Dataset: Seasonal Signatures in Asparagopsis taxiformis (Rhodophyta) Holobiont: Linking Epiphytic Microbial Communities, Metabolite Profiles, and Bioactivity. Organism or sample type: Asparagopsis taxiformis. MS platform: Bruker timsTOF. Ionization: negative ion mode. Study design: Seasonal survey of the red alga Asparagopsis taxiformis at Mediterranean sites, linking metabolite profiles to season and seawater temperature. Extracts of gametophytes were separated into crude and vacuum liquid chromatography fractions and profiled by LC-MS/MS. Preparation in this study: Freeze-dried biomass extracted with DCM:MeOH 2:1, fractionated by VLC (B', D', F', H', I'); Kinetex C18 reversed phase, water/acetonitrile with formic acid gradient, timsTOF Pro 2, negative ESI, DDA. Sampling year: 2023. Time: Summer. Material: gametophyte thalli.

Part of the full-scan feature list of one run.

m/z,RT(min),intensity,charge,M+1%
652.5782,5.40,1.5e3,-,-
162.9201,5.40,1.5e3,-,-
452.7028,5.40,1.4e3,-,-
421.7393,5.42,5.8e3,-,-
500.6841,5.42,4.9e3,-,-
332.8263,5.42,3.2e3,-,-
243.8440,5.42,2.2e3,-,-
600.5800,5.42,2.1e3,-,-
386.7509,5.42,2.0e3,-,-
504.6771,5.42,1.6e3,-,-
734.5190,5.45,5.3e3,-,-
658.5205,5.45,4.8e3,-,-
732.5215,5.45,4.4e3,-,-
736.5173,5.45,4.1e3,-,-
730.5231,5.45,1.9e3,-,-
738.5159,5.45,1.9e3,-,-
546.6727,5.45,1.9e3,-,-
469.6631,5.45,1.6e3,-,-
644.5066,5.48,4.9e3,-,-
640.5108,5.48,4.3e3,-,-
458.6730,5.48,4.3e3,-,-
716.5108,5.48,3.7e3,-,-
714.5122,5.48,3.5e3,-,-
718.5092,5.48,3.0e3,-,-
702.4982,5.48,2.6e3,-,-
638.5124,5.48,2.3e3,-,-
398.7336,5.48,2.1e3,-,-
548.6696,5.48,1.8e3,-,-
646.5055,5.48,1.7e3,-,-
704.5083,5.48,1.6e3,-,-
478.6608,5.51,4.1e3,-,-
482.6570,5.51,4.0e3,-,-
336.7550,5.51,3.3e3,-,-
530.6606,5.51,3.2e3,-,-
330.7610,5.51,2.8e3,-,-
446.7554,5.51,2.4e3,-,-
400.7323,5.51,2.4e3,-,-
406.7173,5.51,1.8e3,-,-
712.5123,5.51,1.5e3,-,-
330.7443,5.54,2.8e3,-,-
332.7438,5.54,2.2e3,-,-
673.5024,5.57,5.6e3,-,-
354.7206,5.57,4.1e3,-,-
719.4908,5.57,2.4e3,-,-
717.4935,5.57,2.4e3,-,-
706.5084,5.57,1.7e3,-,-
556.5702,5.57,1.4e3,-,-
356.7186,5.60,4.8e3,-,-
502.6439,5.60,4.6e3,-,-
284.8415,5.60,4.5e3,-,-
280.8458,5.60,4.3e3,-,-
438.6832,5.60,4.2e3,-,-
360.7548,5.60,3.9e3,-,-
362.7523,5.60,3.1e3,-,-
289.8326,5.60,2.9e3,-,-
494.6565,5.60,2.8e3,-,-
804.4440,5.60,1.7e3,-,-
688.5118,5.63,3.4e3,-,-
305.1763,5.63,3.4e3,-,-
690.5088,5.63,3.0e3,-,-
808.4421,5.63,1.4e3,-,-
840.3627,5.66,5.2e3,-,-
504.5984,5.66,5.2e3,-,-
526.6797,5.66,5.2e3,-,-
836.3661,5.66,4.8e3,-,-
880.3572,5.66,4.3e3,-,-
544.6401,5.66,4.0e3,-,-
890.3470,5.66,3.8e3,-,-
546.6359,5.66,3.4e3,-,-
618.5088,5.66,2.5e3,-,-
528.6755,5.66,2.1e3,-,-
630.5085,5.66,2.0e3,-,-
558.5698,5.66,2.0e3,-,-
624.5384,5.66,1.6e3,-,-
618.5453,5.69,5.1e3,-,-
622.5400,5.69,4.2e3,-,-
442.6424,5.69,4.2e3,-,-
484.6261,5.69,4.1e3,-,-
536.6835,5.69,4.0e3,-,-
544.6752,5.69,2.8e3,-,-
225.1139,5.69,2.4e3,-,-
548.6322,5.69,2.4e3,-,-
586.6030,5.69,1.8e3,-,-
463.6712,5.69,1.8e3,-,-
183.1031,5.69,1.7e3,-,-
480.6759,5.69,1.5e3,-,-
670.4910,5.72,5.5e3,-,-
503.6505,5.72,5.3e3,-,-
400.7081,5.72,4.9e3,-,-
501.6530,5.72,3.8e3,-,-
370.7394,5.72,3.8e3,-,-
505.6480,5.72,3.5e3,-,-
372.7362,5.72,3.4e3,-,-
475.6549,5.72,2.8e3,-,-
588.6017,5.72,2.7e3,-,-
420.7162,5.72,2.5e3,-,-
616.5477,5.72,2.1e3,-,-
422.7132,5.72,2.1e3,-,-
604.5608,5.72,2.0e3,-,-
584.5692,5.72,1.9e3,-,-
504.6402,5.72,1.9e3,-,-
672.5017,5.72,1.5e3,-,-
442.7091,5.75,4.2e3,-,-
460.6548,5.75,3.9e3,-,-
444.7066,5.75,3.8e3,-,-
489.0541,5.75,3.6e3,-,-
458.6567,5.75,3.5e3,-,-
582.5693,5.75,2.0e3,-,-
642.5879,5.75,1.8e3,-,-
362.8339,5.75,1.4e3,-,-
543.7268,5.79,4.1e3,-,-
622.6028,5.79,3.0e3,-,-
208.9083,5.79,2.0e3,-,-
626.4963,5.82,5.5e3,-,-
622.5007,5.82,5.4e3,-,-
431.0481,5.82,5.0e3,-,-
568.7300,5.82,4.8e3,-,-
678.4970,5.82,4.4e3,-,-
624.6492,5.82,4.1e3,-,-
262.8217,5.82,3.9e3,-,-
676.4963,5.82,3.8e3,-,-
578.5604,5.82,3.2e3,-,-
576.5657,5.82,2.7e3,-,-
674.4994,5.82,2.2e3,-,-
340.7679,5.82,2.1e3,-,-
746.4382,5.82,2.0e3,-,-
246.8260,5.85,5.5e3,-,-
384.7409,5.85,5.3e3,-,-
912.3292,5.85,5.3e3,-,-
686.5032,5.85,5.3e3,-,-
340.7511,5.85,5.1e3,-,-
898.3163,5.85,5.0e3,-,-
424.6729,5.85,4.9e3,-,-
916.3265,5.85,4.9e3,-,-
380.7148,5.85,4.8e3,-,-
264.8197,5.85,3.9e3,-,-
338.7531,5.85,3.8e3,-,-
516.6443,5.85,3.7e3,-,-
514.6470,5.85,3.5e3,-,-
103.0038,5.85,3.1e3,-,-
938.3320,5.85,2.8e3,-,-
926.3454,5.85,2.8e3,-,-
382.7430,5.85,2.7e3,-,-
210.8878,5.85,2.7e3,-,-
342.7490,5.85,2.6e3,-,-
574.5693,5.85,2.4e3,-,-
262.8387,5.85,2.3e3,-,-
710.4994,5.85,2.3e3,-,-
712.4998,5.85,2.2e3,-,-
748.4363,5.85,2.2e3,-,-
414.7500,5.85,2.1e3,-,-
207.1031,5.85,2.0e3,-,-
292.8147,5.85,1.9e3,-,-
290.8169,5.85,1.8e3,-,-
750.4350,5.85,1.7e3,-,-
560.6472,5.85,1.6e3,-,-
164.9195,5.85,1.6e3,-,-
564.5803,5.85,1.4e3,-,-
568.5761,5.88,3.7e3,-,-
391.7252,5.88,3.3e3,-,-
570.5750,5.88,3.0e3,-,-
566.5794,5.88,2.5e3,-,-
338.7704,5.88,2.3e3,-,-
622.6524,5.88,1.8e3,-,-
182.9889,5.88,1.4e3,-,-
502.6817,5.91,5.6e3,-,-
626.6476,5.91,4.1e3,-,-
340.8495,5.91,3.8e3,-,-
544.6546,5.91,3.4e3,-,-
546.6519,5.91,2.4e3,-,-
420.7597,5.91,2.0e3,-,-
625.6515,5.91,1.4e3,-,-
614.5931,5.91,1.2e3,-,-
438.7459,5.91,1.2e3,-,-
346.7390,5.93,4.0e3,-,-
440.6639,5.93,3.6e3,-,-
646.6023,5.93,3.0e3,-,-
644.6052,5.93,2.7e3,-,-
704.4075,5.93,2.6e3,-,-
702.4081,5.93,2.4e3,-,-
498.6040,5.93,2.2e3,-,-
628.6451,5.93,1.6e3,-,-
348.7367,5.95,3.4e3,-,-
668.5267,5.95,2.7e3,-,-
438.6659,5.95,2.6e3,-,-
442.6611,5.95,2.6e3,-,-
276.9370,5.95,2.5e3,-,-
504.6765,5.95,2.5e3,-,-
522.7368,5.95,2.3e3,-,-
623.6530,5.95,1.4e3,-,-
268.8281,5.95,1.3e3,-,-
366.7481,5.95,1.3e3,-,-
562.6340,5.97,4.6e3,-,-
656.5051,5.97,3.7e3,-,-
560.6374,5.97,2.7e3,-,-
442.7426,5.97,2.6e3,-,-
620.5900,5.97,2.4e3,-,-
670.5241,5.97,2.2e3,-,-
564.6317,5.97,2.1e3,-,-
205.1602,5.97,1.9e3,-,-
418.7608,5.97,1.7e3,-,-
720.5100,5.97,1.3e3,-,-
188.9057,5.97,1.3e3,-,-
558.6501,5.97,1.2e3,-,-
578.5954,5.98,5.0e3,-,-
580.5937,5.98,5.0e3,-,-
661.5032,5.98,3.0e3,-,-
576.5971,5.98,2.9e3,-,-
582.5918,5.98,2.7e3,-,-
440.7445,5.98,2.4e3,-,-
328.8805,5.98,1.7e3,-,-
622.5892,5.98,1.4e3,-,-
498.1093,6.00,5.8e3,1,33
606.5911,6.00,5.6e3,-,-
288.7384,6.00,5.2e3,-,-
608.5870,6.00,2.5e3,-,-
516.6598,6.00,2.2e3,-,-
526.6664,6.00,2.0e3,-,-
612.5842,6.00,1.4e3,-,-
419.1826,6.00,1.4e3,-,-
528.6650,6.00,1.4e3,-,-
200.9196,6.02,5.0e3,-,-
202.9176,6.02,4.1e3,-,-
766.4257,6.02,3.7e3,-,-
400.7496,6.02,3.5e3,-,-
402.7476,6.02,3.2e3,-,-
688.4982,6.02,3.1e3,-,-
565.6936,6.02,2.6e3,-,-
642.5081,6.02,2.4e3,-,-
518.6720,6.02,2.1e3,-,-
362.7529,6.02,2.0e3,-,-
722.4330,6.02,1.9e3,-,-
610.5852,6.02,1.9e3,-,-
724.4327,6.02,1.7e3,-,-
532.5499,6.04,5.8e3,-,-
482.6744,6.04,4.1e3,-,-
522.5591,6.04,2.9e3,-,-
480.6760,6.04,2.8e3,-,-
430.7425,6.04,2.5e3,-,-
564.5825,6.04,1.9e3,-,-
646.5877,6.04,1.9e3,-,-
654.5785,6.04,1.6e3,-,-
648.5855,6.07,5.2e3,-,-
514.6642,6.07,4.7e3,-,-
364.7232,6.07,4.7e3,-,-
560.5848,6.07,3.5e3,-,-
562.5839,6.07,3.1e3,-,-
428.7445,6.07,2.6e3,-,-
598.5969,6.07,2.5e3,-,-
484.6717,6.07,2.4e3,-,-
312.7734,6.07,2.0e3,-,-
758.5375,6.07,1.8e3,-,-
354.7838,6.07,1.3e3,-,-
642.4928,6.09,5.3e3,-,-
652.4818,6.09,4.6e3,-,-
578.5379,6.09,4.1e3,-,-
556.6572,6.09,3.3e3,-,-
558.6561,6.09,2.6e3,-,-
756.5400,6.09,2.4e3,-,-
222.9154,6.09,2.4e3,-,-
754.5420,6.09,1.8e3,-,-
740.5266,6.09,1.6e3,-,-
292.8462,6.09,1.4e3,-,-
638.5106,6.12,3.4e3,-,-
240.7520,6.12,2.1e3,-,-
742.5236,6.12,1.9e3,-,-
310.7755,6.12,1.6e3,-,-
732.9398,6.14,3.7e3,-,-
331.1917,6.14,2.3e3,-,-
206.8315,6.17,2.7e3,-,-
702.4955,6.17,2.6e3,-,-
836.4474,6.19,5.2e3,-,-
834.4505,6.19,4.7e3,-,-
274.7942,6.19,4.0e3,-,-
690.5007,6.19,3.7e3,-,-
558.5873,6.19,3.3e3,-,-
832.4527,6.19,3.2e3,-,-
556.5902,6.19,3.1e3,-,-
208.8295,6.19,2.7e3,-,-
838.4469,6.19,2.5e3,-,-
720.5068,6.19,1.9e3,-,-
474.6868,6.22,5.5e3,-,-
298.8210,6.22,5.3e3,-,-
472.6891,6.22,3.9e3,-,-
240.8331,6.22,3.6e3,-,-
248.7560,6.22,3.3e3,-,-
252.8334,6.22,3.3e3,-,-
254.7500,6.22,2.9e3,-,-
296.8233,6.22,2.8e3,-,-
300.8189,6.22,2.8e3,-,-
588.5971,6.22,1.7e3,-,-
352.7862,6.22,1.2e3,-,-
206.1552,6.25,5.3e3,-,-
598.5827,6.25,5.2e3,-,-
678.5097,6.25,2.1e3,-,-
758.4324,6.25,1.9e3,-,-
259.1920,6.25,1.8e3,-,-
212.8382,6.25,1.6e3,-,-
292.1922,6.28,4.5e3,-,-
722.4347,6.30,5.2e3,-,-
658.4594,6.30,4.5e3,-,-
724.4336,6.30,4.2e3,-,-
660.4582,6.30,4.2e3,-,-
498.6246,6.30,4.0e3,-,-
538.5788,6.33,4.3e3,-,-
626.4962,6.33,2.2e3,-,-
238.7540,6.33,1.7e3,-,-
636.5852,6.33,1.2e3,-,-
223.0287,6.35,4.0e3,-,-
546.7902,6.35,3.9e3,-,-
544.7925,6.35,3.8e3,-,-
596.6702,6.35,3.6e3,-,-
598.6683,6.35,2.5e3,-,-
732.4600,6.35,2.2e3,-,-
570.5375,6.35,2.1e3,-,-
734.4579,6.35,2.0e3,-,-
730.4640,6.35,1.8e3,-,-
752.4279,6.37,2.5e3,-,-
754.4256,6.37,2.4e3,-,-
536.6664,6.37,1.6e3,-,-
241.2180,6.37,1.4e3,-,-
172.9108,6.37,1.3e3,-,-
632.5882,6.40,4.7e3,-,-
670.5082,6.40,3.4e3,-,-
628.5911,6.40,2.6e3,-,-
634.5860,6.40,2.4e3,-,-
121.0297,6.40,2.3e3,-,-
526.6641,6.42,5.2e3,-,-
630.5908,6.42,4.2e3,-,-
528.6620,6.42,3.5e3,-,-
684.6878,6.42,2.6e3,-,-
622.5659,6.43,5.4e3,-,-
624.5646,6.43,4.8e3,-,-
686.6861,6.43,4.1e3,-,-
626.5634,6.43,2.7e3,-,-
756.4253,6.43,1.6e3,-,-
310.8783,6.43,1.1e3,-,-
516.7437,6.45,3.3e3,-,-
670.9572,6.45,2.7e3,-,-
514.7455,6.45,2.4e3,-,-
562.5986,6.45,2.2e3,-,-
583.6504,6.47,5.3e3,-,-
589.0330,6.47,4.8e3,-,-
575.6594,6.47,4.3e3,-,-
760.4320,6.47,3.6e3,-,-
497.7307,6.47,3.5e3,-,-
668.9590,6.47,3.3e3,-,-
674.5180,6.47,3.1e3,-,-
499.7278,6.47,3.1e3,-,-
413.7396,6.47,2.9e3,-,-
672.5188,6.47,2.8e3,-,-
411.7423,6.47,2.7e3,-,-
504.6590,6.47,2.4e3,-,-
506.6573,6.47,2.0e3,-,-
468.6585,6.47,1.9e3,-,-
768.4266,6.47,1.8e3,-,-
611.0146,6.47,1.6e3,-,-
748.4189,6.47,1.6e3,-,-
844.3538,6.49,5.5e3,-,-
277.1847,6.49,4.8e3,-,-
842.3551,6.49,4.6e3,-,-
846.3516,6.49,4.4e3,-,-
766.4270,6.49,3.9e3,-,-
676.5143,6.49,3.1e3,-,-
566.5929,6.49,2.7e3,-,-
840.3564,6.49,2.5e3,-,-
848.3507,6.49,2.2e3,-,-
720.4374,6.49,1.8e3,-,-
246.9258,6.49,1.5e3,-,-
402.8584,6.51,4.5e3,-,-
570.5869,6.51,4.2e3,-,-
568.5903,6.51,4.2e3,-,-
584.5863,6.51,3.1e3,-,-
404.8568,6.51,2.7e3,-,-
516.6582,6.51,2.2e3,-,-
678.4950,6.54,4.0e3,-,-
748.4331,6.54,3.1e3,-,-
362.8338,6.54,1.5e3,-,-
126.9217,6.54,1.3e3,-,-
412.7501,6.54,1.3e3,-,-
459.9456,6.54,1.1e3,-,-
684.4987,6.56,4.8e3,-,-
746.4200,6.56,3.7e3,-,-
744.4211,6.56,2.9e3,-,-
750.4302,6.56,2.2e3,-,-
457.9472,6.56,2.0e3,-,-
620.7563,6.56,2.0e3,-,-
622.7548,6.56,1.9e3,-,-
414.7499,6.56,1.9e3,-,-
690.5071,6.56,1.8e3,-,-
244.9067,6.56,1.2e3,-,-
694.5041,6.58,5.7e3,-,-
696.5025,6.58,4.9e3,-,-
692.5056,6.58,4.4e3,-,-
262.9214,6.58,4.0e3,-,-
271.2286,6.58,2.9e3,-,-
708.5049,6.58,2.6e3,-,-
245.9186,6.58,2.6e3,-,-
185.1552,6.58,2.6e3,-,-
742.4211,6.58,2.4e3,-,-
